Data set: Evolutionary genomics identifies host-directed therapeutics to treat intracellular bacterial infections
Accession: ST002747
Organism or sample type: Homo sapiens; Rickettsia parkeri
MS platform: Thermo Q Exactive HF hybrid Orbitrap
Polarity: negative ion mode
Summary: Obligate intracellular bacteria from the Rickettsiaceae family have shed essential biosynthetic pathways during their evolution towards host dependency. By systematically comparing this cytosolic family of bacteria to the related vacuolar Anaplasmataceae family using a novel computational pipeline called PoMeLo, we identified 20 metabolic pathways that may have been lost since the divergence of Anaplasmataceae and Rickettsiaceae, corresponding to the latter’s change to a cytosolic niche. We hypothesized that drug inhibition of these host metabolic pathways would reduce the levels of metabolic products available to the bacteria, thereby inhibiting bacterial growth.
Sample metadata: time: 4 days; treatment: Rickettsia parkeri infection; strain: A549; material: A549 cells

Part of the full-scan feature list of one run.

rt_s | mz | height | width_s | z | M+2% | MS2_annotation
252 | 834.588 | 2.2e6 | 3 | 1 | 10 |
252 | 580.215 | 4.1e6 | 3 | 1 | 6 |
252 | 337.311 | 1.0e7 | 6 | 1 | 3 |
255 | 795.519 | 1.0e7 | 10 | 1 | - | PG 38:5, C44H77O10P [M-H]-
255 | 774.277 | 2.6e6 | 3 | 1 | 13 |
255 | 771.519 | 4.5e7 | 5 | 1 | 13 |
255 | 907.536 | 5.7e6 | 4 | 1 | 17 | PI 40:7, C49H81O13P [M-H]-
256 | 807.504 | 1.1e7 | 4 | 1 | 11 | PI 32:1, C41H77O13P [M-H]-
257 | 363.327 | 7.1e6 | 4 | 1 | 3 |
257 | 732.483 | 2.2e7 | 9 | 1 | - | PS 32:1, C38H72NO10P [M-H]-
258 | 857.520 | 3.8e7 | 4 | 1 | 16 | PI 36:4, C45H79O13P [M-H]-
259 | 833.520 | 3.8e7 | 6 | 1 | 14 | PI 34:2, C43H79O13P [M-H]-
260 | 782.498 | 2.8e6 | 4 | 1 | - |
261 | 449.312 | 3.3e6 | 50 | - | - |
262 | 883.535 | 6.6e7 | 5 | 1 | 16 | PI 38:5, C47H81O13P [M-H]-
262 | 821.535 | 1.6e7 | 8 | 1 | - | PG 40:6, C46H79O10P [M-H]-
262 | 734.490 | 2.4e6 | 4 | - | - |
263 | 719.488 | 3.8e6 | 5 | 1 | - | PG 32:1, C38H73O10P [M-H]-
265 | 733.551 | 2.6e7 | 4 | 1 | 12 |
265 | 797.535 | 1.9e7 | 5 | 1 | - | PG 38:4, C44H79O10P [M-H]-
265 | 719.535 | 1.8e7 | 4 | 1 | 11 |
265 | 808.514 | 4.1e6 | 7 | 1 | - | C44H75NO10P-
265 | 564.404 | 2.6e6 | 4 | 1 | - |
265 | 758.499 | 2.2e7 | 7 | 1 | 14 | PS 34:2, C40H74NO10P [M-H]-
265 | 845.519 | 4.2e6 | 4 | 1 | - | PI 35:3, C44H79O13P [M-H]-
266 | 745.504 | 1.3e7 | 4 | 1 | - | PG 34:2, C40H75O10P [M-H]-
266 | 721.503 | 4.0e6 | 4 | - | - | PG 32:0, C38H75O10P [M-H]-
267 | 754.297 | 5.1e6 | 4 | 1 | 7 |
268 | 871.535 | 6.2e6 | 5 | 1 | 14 | PI 37:4, C46H81O13P [M-H]-
268 | 809.535 | 2.5e6 | 4 | 1 | - | PG 39:5, C45H79O10P [M-H]-
269 | 784.514 | 4.8e6 | 18 | 1 | - | PS 36:3, C42H76NO10P [M-H]-
270 | 736.515 | 1.6e7 | 4 | 1 | 11 | PC 28:0, C36H72NO8P [M+CH3COO]-
270 | 847.551 | 9.8e6 | 4 | 1 | 17 | PG 42:7, C48H81O10P [M-H]-
270 | 823.551 | 6.5e6 | 5 | 1 | 16 | PG 40:5, C46H81O10P [M-H]-
270 | 786.531 | 2.6e6 | 12 | - | - | PC 32:3, C40H74NO8P [M+CH3COO]-
270 | 722.499 | 1.1e7 | 4 | 1 | 10 | PC 28:0, C36H72NO8P [M+HCOO]-
271 | 747.519 | 4.0e7 | 4 | - | - | PG 34:1, C40H77O10P [M-H]-
271 | 759.566 | 2.3e7 | 4 | 1 | 13 |
271 | 745.551 | 1.4e7 | 4 | 1 | 12 | SM 34:2;O2, C39H77N2O6P [M+HCOO]-
272 | 833.520 | 1.2e7 | 4 | 1 | - | PI 34:2, C43H79O13P [M-H]-
274 | 463.328 | 5.2e6 | 55 | - | - |
274 | 754.297 | 4.2e6 | 4 | 1 | 8 |
274 | 843.540 | 2.1e6 | 4 | 1 | - |
275 | 645.451 | 2.7e6 | 8 | 1 | - |
275 | 773.535 | 8.9e7 | 6 | 1 | - | PG 36:2, C42H79O10P [M-H]-
275 | 748.515 | 2.2e7 | 10 | - | - | PC 30:1, C38H74NO8P [M+HCOO]-
277 | 869.556 | 4.0e6 | 4 | 1 | - |
277 | 811.552 | 2.7e6 | 5 | - | - |
278 | 740.548 | 9.0e6 | 4 | 1 | 15 |
278 | 812.548 | 3.6e6 | 7 | 1 | 12 |
280 | 859.535 | 9.9e7 | 4 | 1 | 16 | PI 36:3, C45H81O13P [M-H]-
280 | 762.530 | 3.2e7 | 9 | 1 | 13 |
280 | 799.551 | 2.8e7 | 6 | 1 | 14 | PG 38:3, C44H81O10P [M-H]-
280 | 749.518 | 9.2e6 | 10 | 1 | - |
282 | 909.551 | 1.1e7 | 4 | 1 | - |
282 | 823.551 | 4.3e6 | 7 | 1 | - | PG 40:5, C46H81O10P [M-H]-
283 | 747.567 | 7.6e6 | 4 | 1 | 12 |
283 | 733.551 | 4.7e6 | 3 | 1 | - | SM 33:1;O2, C38H77N2O6P [M+HCOO]-
284 | 834.530 | 4.7e6 | 4 | - | - |
284 | 838.562 | 2.5e6 | 4 | 1 | 12 |
284 | 754.297 | 2.4e6 | 3 | 1 | - |
284 | 802.308 | 2.2e6 | 4 | 1 | 18 |
285 | 775.534 | 1.2e7 | 4 | 1 | 6 |
285 | 825.565 | 2.2e6 | 4 | 1 | 21 |
286 | 788.546 | 4.1e7 | 4 | 1 | 12 | PC 32:2, C40H76NO8P [M+CH3COO]-
286 | 835.535 | 3.0e7 | 4 | 1 | 14 | PI 34:1, C43H81O13P [M-H]-
286 | 771.530 | 4.8e6 | 4 | 1 | - |
287 | 608.247 | 7.0e6 | 4 | 1 | 5 |
289 | 339.326 | 7.1e6 | 4 | 1 | - |
290 | 885.551 | 2.0e8 | 6 | 1 | - | PI 38:4, C47H83O13P [M-H]-
291 | 365.342 | 2.1e7 | 4 | 1 | 4 |
292 | 911.567 | 6.4e6 | 8 | 1 | - | PI 40:5, C49H85O13P [M-H]-
292 | 736.493 | 4.8e6 | 4 | 1 | 12 | PE 36:5, C41H72NO8P [M-H]-
293 | 747.519 | 4.1e7 | 4 | 1 | 11 |
293 | 810.530 | 1.5e7 | 4 | 1 | - |
293 | 825.566 | 3.3e6 | 6 | - | - | PG 40:4, C46H83O10P [M-H]-
293 | 1496.043 | 3.5e6 | 3 | 1 | 44 |
294 | 760.514 | 4.3e7 | 6 | 1 | - | PS 34:1, C40H76NO10P [M-H]-
295 | 686.477 | 5.2e6 | 4 | 1 | 10 |
295 | 391.358 | 6.3e6 | 4 | 1 | 6 |
295 | 824.546 | 2.8e6 | 6 | - | - | C45H79NO10P-
298 | 873.551 | 3.2e7 | 4 | 1 | 15 | PI 37:3, C46H83O13P [M-H]-
298 | 773.535 | 5.3e6 | 7 | - | - |
298 | 845.556 | 2.3e6 | 4 | 1 | - |
299 | 491.359 | 5.5e6 | 24 | 1 | 10 |
300 | 899.567 | 4.9e6 | 6 | 1 | - | PI 39:4, C48H85O13P [M-H]-
300 | 871.572 | 4.6e6 | 4 | 1 | - |
303 | 761.582 | 1.1e8 | 4 | 1 | 13 |
303 | 747.567 | 6.7e7 | 4 | 1 | 12 |
303 | 744.567 | 6.4e6 | 4 | 1 | 14 |
303 | 687.542 | 6.2e6 | 4 | 1 | 12 |
303 | 1464.151 | 4.2e6 | 4 | 1 | 44 |
303 | 1450.133 | 2.3e6 | 4 | 1 | 47 |
306 | 505.375 | 1.3e7 | 3 | 1 | - |
306 | 463.328 | 2.8e6 | 7 | - | - |
306 | 492.362 | 2.2e6 | 3 | 1 | - |
307 | 911.567 | 3.5e7 | 3 | 1 | - | PI 40:5, C49H85O13P [M-H]-
307 | 775.550 | 3.3e7 | 1 | - | - | PG 36:1, C42H81O10P [M-H]-
307 | 705.508 | 2.1e7 | 2 | 1 | - |
307 | 821.556 | 5.7e6 | 4 | - | - |
307 | 861.551 | 7.2e8 | 3 | 1 | 15 | PI 36:2, C45H83O13P [M-H]-
307 | 801.567 | 1.7e8 | 5 | 1 | 15 | PG 38:2, C44H83O10P [M-H]-
307 | 221.892 | 1.7e7 | 3 | 2 | - |
308 | 887.567 | 1.8e9 | 3 | 1 | 16 | PI 38:3, C47H85O13P [M-H]-
308 | 750.531 | 1.6e7 | 4 | 1 | 13 | PC 30:0, C38H76NO8P [M+HCOO]-
308 | 222.143 | 8.5e6 | 3 | - | - |
308 | 836.546 | 5.0e7 | 3 | 1 | - | PS 40:5, C46H80NO10P [M-H]-
308 | 764.546 | 2.9e7 | 4 | 1 | 13 | PC 30:0, C38H76NO8P [M+CH3COO]-
308 | 221.899 | 1.4e7 | 3 | 2 | - |
308 | 222.150 | 7.1e6 | 3 | - | - |
308 | 888.047 | 5.6e6 | 5 | - | - |
308 | 859.574 | 4.2e6 | 3 | - | - |
308 | 794.536 | 3.8e6 | 4 | 1 | - |
308 | 822.562 | 3.2e6 | 3 | - | - |
308 | 937.582 | 2.8e6 | 4 | 1 | - |
308 | 895.022 | 2.7e6 | 4 | - | - |
309 | 774.530 | 1.0e8 | 3 | 1 | - |
309 | 899.566 | 3.3e7 | 4 | 1 | - | PI 39:4, C48H85O13P [M-H]-
309 | 301.788 | 1.0e7 | 4 | - | - |
309 | 325.184 | 5.8e6 | 4 | - | - |
309 | 784.515 | 4.1e6 | 4 | - | - |
309 | 744.521 | 3.8e6 | 4 | - | - |
309 | 731.524 | 3.8e6 | 4 | 1 | - |
309 | 297.153 | 3.4e6 | 3 | - | - |
309 | 889.625 | 2.6e6 | 2 | - | - |
309 | 786.530 | 2.3e8 | 3 | 1 | 15 | PS 36:2, C42H78NO10P [M-H]-
309 | 760.515 | 1.7e8 | 3 | 1 | 13 | PS 34:1, C40H76NO10P [M-H]-
309 | 871.572 | 5.3e7 | 3 | 1 | 16 |
309 | 847.572 | 4.0e7 | 3 | 1 | 15 |
309 | 810.530 | 3.5e7 | 3 | 1 | - |
309 | 673.482 | 2.2e7 | 3 | 1 | - |
309 | 885.550 | 1.6e7 | 4 | 1 | - |
309 | 700.494 | 7.6e6 | 3 | - | - | PE 33:2, C38H72NO8P [M-H]-
309 | 391.289 | 5.0e6 | 4 | - | - |
309 | 835.533 | 3.6e6 | 2 | - | - |
309 | 925.583 | 3.3e6 | 4 | - | - |
309 | 859.533 | 3.2e6 | 4 | - | - |
309 | 715.494 | 3.2e6 | 4 | - | - |
309 | 770.537 | 2.9e6 | 3 | - | - |
309 | 228.397 | 2.8e6 | 4 | - | - |
309 | 228.403 | 2.8e6 | 3 | - | - |
309 | 834.529 | 2.6e6 | 2 | - | - |
309 | 728.524 | 2.6e6 | 3 | - | - |
309 | 733.504 | 2.4e6 | 4 | - | - |
309 | 228.648 | 2.2e6 | 3 | - | - |
309 | 812.546 | 4.0e8 | 3 | 1 | 13 |
309 | 913.582 | 2.9e8 | 3 | 1 | 16 | PI 40:4, C49H87O13P [M-H]-
309 | 875.567 | 5.3e7 | 3 | 1 | 16 | PI 37:2, C46H85O13P [M-H]-
309 | 746.535 | 5.1e7 | 3 | 1 | 9 |
309 | 800.546 | 4.5e7 | 3 | - | - | PS 37:2, C43H80NO10P [M-H]-
309 | 720.498 | 3.0e7 | 2 | 1 | - | C41H71NO7P-
309 | 712.493 | 2.6e7 | 3 | 1 | 13 | PE 34:3, C39H72NO8P [M-H]-
309 | 824.545 | 1.7e7 | 4 | - | - |
309 | 659.514 | 1.4e7 | 2 | 1 | - |
309 | 738.510 | 1.3e7 | 3 | 1 | - | PE 36:4, C41H74NO8P [M-H]-
309 | 311.169 | 9.8e6 | 3 | 1 | - | C17H27O3S-
309 | 850.559 | 8.1e6 | 3 | 1 | - |
309 | 840.578 | 7.4e6 | 5 | - | - |
309 | 885.590 | 5.6e6 | 3 | 1 | - |
309 | 699.498 | 3.5e6 | 3 | - | - |
309 | 686.478 | 3.5e6 | 2 | - | - |
309 | 377.273 | 2.8e6 | 2 | - | - |
309 | 644.467 | 2.6e6 | 2 | - | - |
310 | 707.524 | 1.3e8 | 3 | 1 | 10 |
310 | 838.560 | 2.9e7 | 3 | 1 | - |
310 | 827.583 | 2.9e7 | 3 | 1 | 13 | PG 40:3, C46H85O10P [M-H]-
310 | 826.562 | 2.2e7 | 3 | - | - |
310 | 772.550 | 7.4e6 | 2 | - | - |
310 | 702.546 | 7.2e6 | 3 | - | - |
310 | 265.148 | 6.0e6 | 4 | - | - |
310 | 799.551 | 5.2e6 | 5 | - | - |
310 | 339.200 | 3.9e6 | 4 | - | - |
310 | 874.590 | 3.8e6 | 2 | - | - |
310 | 589.451 | 3.7e6 | 2 | - | - |
310 | 758.498 | 3.6e6 | 4 | - | - |
310 | 759.519 | 8.9e6 | 5 | - | - | C41H76O10P-
310 | 733.540 | 5.1e6 | 2 | - | - |
310 | 796.551 | 5.0e6 | 2 | 1 | - |
311 | 492.362 | 2.2e6 | 2 | - | - |
312 | 1522.106 | 3.8e6 | 3 | 1 | 64 |
312 | 1508.090 | 2.3e6 | 4 | 1 | 59 |
313 | 887.670 | 4.2e6 | 5 | 1 | - |
314 | 887.487 | 4.2e6 | 2 | 1 | - |
315 | 568.495 | 5.7e6 | 4 | 1 | 9 | C34H66NO5-
315 | 554.479 | 3.5e6 | 4 | 1 | - |
316 | 840.577 | 9.3e6 | 4 | 1 | 13 |
317 | 762.508 | 3.4e6 | 4 | - | - | PE 38:6, C43H74NO8P [M-H]-
317 | 816.577 | 5.7e7 | 10 | - | - | PC 34:2, C42H80NO8P [M+CH3COO]-
317 | 799.562 | 6.4e6 | 10 | - | - |
317 | 749.583 | 5.0e6 | 4 | 1 | 11 | SM 34:0;O2, C39H81N2O6P [M+HCOO]-
318 | 773.546 | 1.0e7 | 5 | - | - |
318 | 763.598 | 7.6e6 | 4 | 1 | 17 |
318 | 875.566 | 6.5e6 | 9 | - | - | PI 37:2, C46H85O13P [M-H]-
318 | 1549.125 | 3.2e6 | 5 | 1 | - |
318 | 790.561 | 1.0e8 | 5 | - | - |
318 | 812.546 | 4.9e7 | 4 | 1 | 13 |
318 | 720.498 | 3.5e7 | 3 | 1 | 12 |
318 | 838.561 | 1.3e7 | 4 | 1 | - |
318 | 760.515 | 1.2e7 | 5 | 1 | 27 | PS 34:1, C40H76NO10P [M-H]-
318 | 786.530 | 1.1e7 | 5 | - | - | PS 36:2, C42H78NO10P [M-H]-
318 | 774.532 | 2.6e6 | 4 | 1 | - |
318 | 1534.106 | 2.1e6 | 5 | - | - |
319 | 800.550 | 2.4e6 | 4 | - | - |
319 | 789.526 | 4.4e6 | 2 | - | - |
319 | 1522.104 | 3.4e6 | 4 | 1 | 45 |
320 | 776.546 | 6.0e7 | 5 | 1 | 14 |
320 | 791.565 | 4.8e7 | 5 | 1 | 6 |
320 | 738.509 | 1.2e7 | 4 | 1 | 14 | PE 36:4, C41H74NO8P [M-H]-
320 | 746.512 | 9.9e6 | 3 | 1 | 19 |
320 | 787.534 | 5.4e6 | 5 | - | - |
320 | 774.551 | 3.2e6 | 5 | - | - |
320 | 1548.121 | 3.0e6 | 7 | - | - |
320 | 863.567 | 5.1e7 | 4 | 1 | 16 | PI 36:1, C45H85O13P [M-H]-
320 | 826.561 | 7.8e6 | 8 | 1 | - |
320 | 758.580 | 4.8e6 | 4 | 1 | - |
320 | 866.593 | 4.2e6 | 6 | 1 | 16 |
320 | 852.577 | 2.9e6 | 6 | 1 | - |
320 | 716.524 | 2.7e6 | 4 | - | - |
321 | 577.495 | 2.3e6 | 4 | - | - |
322 | 597.485 | 2.5e6 | 4 | 1 | - |
322 | 594.511 | 8.0e6 | 4 | 1 | 10 | C36H68NO5-
322 | 580.495 | 4.7e6 | 4 | 1 | 11 |
323 | 802.561 | 3.4e7 | 11 | 1 | - | PC 34:2, C42H80NO8P [M+HCOO]-
323 | 817.581 | 2.7e7 | 11 | 1 | - |
323 | 688.493 | 1.6e7 | 5 | 1 | 10 |
323 | 1546.106 | 2.5e6 | 5 | 1 | - |
324 | 788.546 | 2.0e8 | 5 | 1 | - |
324 | 901.583 | 2.5e7 | 5 | 1 | 17 | PI 39:3, C48H87O13P [M-H]-
324 | 800.564 | 2.5e6 | 4 | - | - |
325 | 748.552 | 2.3e6 | 5 | 1 | - |
326 | 738.509 | 2.1e7 | 5 | 1 | 13 | PE 36:4, C41H74NO8P [M-H]-
326 | 636.278 | 1.0e7 | 4 | 1 | 7 |
327 | 844.600 | 2.1e6 | 15 | 1 | - |
328 | 889.582 | 3.2e7 | 6 | 1 | 17 | PI 38:2, C47H87O13P [M-H]-
328 | 714.509 | 2.8e7 | 11 | 1 | 11 | PE 34:2, C39H74NO8P [M-H]-
328 | 842.593 | 1.4e7 | 15 | 1 | - |
328 | 828.577 | 8.9e6 | 15 | 1 | - |
328 | 778.561 | 2.4e6 | 4 | 1 | - |
328 | 775.550 | 1.9e7 | 5 | 1 | - | PG 36:1, C42H81O10P [M-H]-
328 | 850.598 | 2.4e6 | 4 | 1 | - |
330 | 764.525 | 3.8e7 | 6 | 1 | 14 | PE 38:5, C43H76NO8P [M-H]-
330 | 580.495 | 2.2e6 | 5 | 1 | - |
331 | 736.551 | 5.4e6 | 4 | 1 | 11 |
331 | 863.566 | 4.5e6 | 5 | 1 | 20 | PI 36:1, C45H85O13P [M-H]-
331 | 811.621 | 2.5e6 | 4 | 1 | 13 |
331 | 750.566 | 8.4e6 | 5 | 1 | 11 | C38H78NO7P [M+CH3COO]-
331 | 594.511 | 3.4e6 | 6 | 1 | - | C36H68NO5-
332 | 804.576 | 8.4e6 | 5 | 1 | 12 |
332 | 824.583 | 4.2e6 | 4 | 1 | - |
332 | 810.567 | 2.7e6 | 4 | 1 | - | C44H80NO7P [M+HCOO]-
333 | 746.514 | 5.8e7 | 4 | 1 | 13 |
334 | 696.498 | 2.0e7 | 4 | 1 | 11 |
335 | 850.598 | 2.0e6 | 5 | 1 | - |
335 | 367.358 | 1.6e7 | 4 | 1 | 4 |
335 | 393.374 | 1.4e7 | 5 | 1 | 4 |
335 | 568.495 | 2.4e6 | 4 | - | - |
336 | 814.561 | 1.1e7 | 11 | 1 | - | PS 38:2, C44H82NO10P [M-H]-
336 | 772.530 | 1.1e7 | 5 | 1 | 9 | C45H76NO7P [M-H]-
336 | 774.567 | 8.6e6 | 5 | 1 | - |
336 | 760.550 | 5.3e6 | 5 | 1 | - |
336 | 582.511 | 3.8e6 | 4 | 1 | - |
337 | 830.592 | 3.7e6 | 11 | 1 | 14 | PC 35:2, C43H82NO8P [M+CH3COO]-
339 | 826.598 | 1.2e7 | 4 | 1 | - | C46H85NO9P-
339 | 812.583 | 6.8e6 | 4 | 1 | - | C44H82NO7P [M+HCOO]-
339 | 800.583 | 2.9e6 | 6 | 1 | - | C42H80NO7P [M+CH3COO]-
341 | 852.614 | 5.3e6 | 5 | 1 | - | C46H84NO7P [M+CH3COO]-
342 | 838.598 | 3.2e6 | 5 | 1 | - |
342 | 759.567 | 3.1e6 | 5 | 1 | 12 |
343 | 776.582 | 3.5e7 | 5 | 1 | 13 | C40H80NO7P [M+CH3COO]-
343 | 915.598 | 3.0e7 | 5 | 1 | 17 | PI 40:3, C49H89O13P [M-H]-
343 | 762.567 | 2.2e7 | 5 | 1 | 13 |
343 | 672.498 | 1.9e7 | 5 | 1 | - |
343 | 1440.081 | 4.0e6 | 3 | 1 | 51 |
344 | 1446.033 | 6.6e6 | 4 | 1 | 45 |
345 | 722.514 | 2.6e8 | 4 | 1 | 12 | C41H73NO7P-
346 | 788.583 | 6.4e6 | 7 | 1 | 8 |
346 | 1456.074 | 2.7e6 | 3 | 1 | 41 |
346 | 802.598 | 1.0e7 | 6 | 1 | - |
346 | 840.577 | 8.5e6 | 6 | 1 | - |
346 | 752.523 | 3.0e6 | 5 | 1 | - | PE 37:4, C42H76NO8P [M-H]-
347 | 473.400 | 4.9e7 | 4 | 1 | 7 |
347 | 519.406 | 7.3e6 | 4 | 1 | 9 |
348 | 792.577 | 4.6e7 | 4 | 1 | 14 |
348 | 778.562 | 2.7e7 | 4 | 1 | 13 |
348 | 775.566 | 7.9e6 | 4 | - | - |
348 | 516.406 | 5.8e6 | 4 | 1 | 7 |
348 | 774.569 | 5.4e6 | 5 | - | - |
348 | 868.608 | 4.7e6 | 7 | 1 | 13 | PC 38:4, C46H84NO8P [M+CH3COO]-
348 | 854.592 | 3.5e6 | 6 | 1 | - | PC 38:4, C46H84NO8P [M+HCOO]-
351 | 748.530 | 1.2e8 | 7 | 1 | - | C43H76NO7P [M-H]-
351 | 672.498 | 3.1e7 | 4 | 1 | 15 |
351 | 804.578 | 9.5e7 | 6 | 1 | 14 |
351 | 801.578 | 1.5e7 | 6 | 1 | 13 |
351 | 702.508 | 3.1e6 | 4 | 1 | 13 | PE 33:1, C38H74NO8P [M-H]-
351 | 724.529 | 7.6e7 | 4 | 1 | 11 | C41H76NO7P [M-H]-
351 | 744.555 | 2.9e6 | 6 | - | - |
352 | 818.593 | 1.7e8 | 6 | 1 | 14 |
352 | 778.538 | 3.8e6 | 4 | 1 | - | C44H78NO8P [M-H]-
352 | 714.508 | 2.7e6 | 4 | 1 | - | PE 34:2, C39H74NO8P [M-H]-
352 | 728.524 | 7.4e6 | 6 | 1 | - | PE 35:2, C40H76NO8P [M-H]-
352 | 760.530 | 6.0e6 | 4 | 1 | 19 | C44H76NO7P [M-H]-
352 | 1564.153 | 4.9e6 | 5 | 1 | 52 |
353 | 1578.168 | 7.0e6 | 5 | 1 | 59 |
353 | 698.514 | 1.2e8 | 4 | 1 | 12 | C39H74NO7P [M-H]-
353 | 750.543 | 2.8e7 | 5 | 1 | 11 |
354 | 740.525 | 5.7e7 | 5 | 1 | 13 | PE 36:3, C41H76NO8P [M-H]-
354 | 790.541 | 4.1e7 | 4 | 1 | 15 |
354 | 710.514 | 3.9e7 | 4 | 1 | 10 |
355 | 1236.025 | 2.3e6 | 3 | 1 | 34 |
355 | 301.787 | 2.1e6 | 3 | - | - |
355 | 1590.170 | 2.0e6 | 4 | 1 | 52 |
355 | 1278.036 | 2.0e6 | 3 | 1 | 39 |
356 | 736.530 | 9.4e6 | 5 | 1 | 12 |
356 | 572.482 | 2.4e6 | 5 | 1 | 31 |
356 | 844.608 | 8.8e7 | 6 | 1 | 15 | PC 36:2, C44H84NO8P [M+CH3COO]-
356 | 830.593 | 5.0e7 | 6 | 1 | 15 | PC 36:2, C44H84NO8P [M+HCOO]-
356 | 827.594 | 8.2e6 | 6 | - | - |
356 | 774.545 | 6.3e6 | 9 | 1 | - | C45H78NO7P [M-H]-
356 | 868.609 | 4.3e6 | 5 | 1 | - | PC 38:4, C46H84NO8P [M+CH3COO]-
356 | 828.608 | 3.6e6 | 7 | 1 | - |
357 | 579.511 | 2.4e7 | 5 | 1 | 8 |
357 | 536.505 | 1.5e7 | 5 | 1 | 9 |
357 | 690.509 | 5.6e6 | 5 | 1 | 12 | PE 32:0, C37H74NO8P [M-H]-
358 | 596.527 | 8.8e7 | 5 | 1 | 9 | C36H70NO5-
358 | 582.511 | 5.1e7 | 5 | 1 | 8 | C35H68NO5-
358 | 599.501 | 3.3e6 | 6 | 1 | 11 |
358 | 802.600 | 2.4e6 | 4 | 1 | - |
358 | 1286.040 | 2.4e6 | 4 | 1 | 42 |
358 | 650.498 | 2.1e6 | 5 | 1 | - |
360 | 826.599 | 2.3e6 | 5 | - | - |
362 | 817.581 | 2.0e6 | 6 | - | - |
363 | 716.525 | 8.8e7 | 5 | 1 | 12 |
363 | 870.624 | 5.8e6 | 7 | 1 | 17 | PC 38:3, C46H86NO8P [M+CH3COO]-
363 | 816.577 | 4.6e6 | 6 | - | - | PS 38:1, C44H84NO10P [M-H]-
364 | 856.608 | 3.9e6 | 8 | 1 | - | PC 38:3, C46H86NO8P [M+HCOO]-
364 | 842.592 | 5.3e6 | 12 | 1 | - | PS 40:2, C46H86NO10P [M-H]-
364 | 563.342 | 3.8e6 | 5 | 1 | 13 |
364 | 622.542 | 2.2e6 | 4 | 1 | - | C38H72NO5-
365 | 1484.071 | 2.5e6 | 4 | 1 | 57 |
366 | 762.569 | 3.6e6 | 5 | 1 | - |
366 | 766.540 | 1.9e8 | 5 | 1 | 13 |
366 | 776.583 | 5.4e6 | 5 | 1 | - | C40H80NO7P [M+CH3COO]-
366 | 1534.085 | 4.7e6 | 4 | 1 | 51 |
367 | 664.310 | 1.7e7 | 4 | 1 | 8 |
367 | 1510.085 | 3.3e6 | 5 | 1 | 48 |
368 | 742.541 | 7.4e7 | 7 | 1 | 12 |
368 | 792.555 | 4.1e6 | 8 | 1 | - | PE 40:5, C45H80NO8P [M-H]-
369 | 621.474 | 4.4e6 | 4 | 1 | 28 |
369 | 814.598 | 4.2e6 | 10 | 1 | - | C44H84NO7P [M+HCOO]-
369 | 607.458 | 3.0e6 | 4 | 1 | 14 |
369 | 828.614 | 6.6e6 | 11 | 1 | - | C44H84NO7P [M+CH3COO]-
370 | 802.598 | 1.6e7 | 5 | 1 | - |
370 | 788.582 | 9.9e6 | 4 | 1 | - |
370 | 595.543 | 7.2e6 | 6 | 1 | 10 |
370 | 581.527 | 6.3e6 | 6 | 1 | 10 |
370 | 854.629 | 3.1e6 | 6 | 1 | - | C46H86NO7P [M+CH3COO]-
371 | 840.614 | 2.0e6 | 6 | 1 | - | C46H86NO7P [M+HCOO]-
371 | 778.598 | 2.5e7 | 5 | 1 | 12 | C40H82NO7P [M+CH3COO]-
371 | 764.582 | 1.5e7 | 5 | 1 | 11 |
372 | 598.542 | 8.1e6 | 5 | 1 | 9 |
372 | 584.526 | 5.2e6 | 4 | 1 | 8 |
372 | 852.614 | 2.2e6 | 5 | 1 | - | C46H84NO7P [M+CH3COO]-
373 | 774.545 | 2.2e7 | 5 | 1 | - |
373 | 724.530 | 1.1e8 | 5 | 1 | 12 |
375 | 1470.129 | 2.1e6 | 4 | 1 | 52 |
376 | 804.614 | 5.1e7 | 6 | 1 | 14 |
376 | 790.598 | 3.3e7 | 6 | 1 | 13 |
376 | 787.598 | 5.7e6 | 4 | 1 | 10 |
376 | 754.540 | 4.0e6 | 4 | 1 | 11 | PE 37:3, C42H78NO8P [M-H]-
379 | 854.629 | 3.3e6 | 5 | 1 | - | C46H86NO7P [M+CH3COO]-
379 | 840.614 | 2.2e6 | 5 | 1 | - |
380 | 830.630 | 1.4e7 | 7 | 1 | 14 | C44H86NO7P [M+CH3COO]-
380 | 816.614 | 8.8e6 | 7 | 1 | - |
381 | 792.556 | 4.1e6 | 5 | 1 | - | PE 40:5, C45H80NO8P [M-H]-
382 | 1263.830 | 2.2e6 | 5 | 1 | 33 |
382 | 818.310 | 5.8e6 | 4 | 1 | 8 |
382 | 1402.064 | 2.2e6 | 4 | 1 | 41 | C78H151N2O14P2-
382 | 421.405 | 2.2e6 | 4 | 1 | - |
382 | 804.294 | 2.0e6 | 4 | 1 | 7 |
383 | 700.530 | 1.2e8 | 5 | 1 | 12 | C39H75NO7P-
383 | 730.540 | 5.1e6 | 6 | - | - | PE 35:1, C40H78NO8P [M-H]-
383 | 1452.080 | 2.8e6 | 5 | 1 | 48 |
384 | 395.389 | 1.4e7 | 5 | 1 | 4 |
384 | 731.544 | 2.4e6 | 5 | - | - |
384 | 750.545 | 1.1e8 | 5 | 1 | 13 | C43H77NO7P-
385 | 856.607 | 2.6e6 | 5 | 1 | - | PC 38:3, C46H86NO8P [M+HCOO]-
385 | 768.556 | 1.0e7 | 8 | 1 | 14 | PE 38:3, C43H80NO8P [M-H]-
385 | 870.624 | 4.3e6 | 5 | 1 | - | PC 38:3, C46H86NO8P [M+CH3COO]-
386 | 726.546 | 3.3e7 | 11 | 1 | - | C41H78NO7P [M-H]-
386 | 776.561 | 5.2e6 | 6 | 1 | 15 | C45H80NO7P [M-H]-
388 | 820.609 | 1.1e7 | 4 | 1 | 13 | PC 34:0, C42H84NO8P [M+CH3COO]-
388 | 806.593 | 7.2e6 | 4 | 1 | 13 |
388 | 703.549 | 3.9e6 | 6 | 1 | 6 |
391 | 728.555 | 4.9e6 | 11 | 1 | 8 |
391 | 753.564 | 5.6e6 | 5 | 1 | 7 |
391 | 869.677 | 3.7e6 | 6 | 1 | 16 |
392 | 855.665 | 2.0e6 | 6 | 1 | - | SM 42:3;O2, C47H91N2O6P [M+HCOO]-
393 | 846.624 | 6.4e7 | 6 | 1 | 15 | PC 36:1, C44H86NO8P [M+CH3COO]-
393 | 832.609 | 3.9e7 | 6 | 1 | 15 |
393 | 829.610 | 4.8e6 | 7 | 1 | 14 |
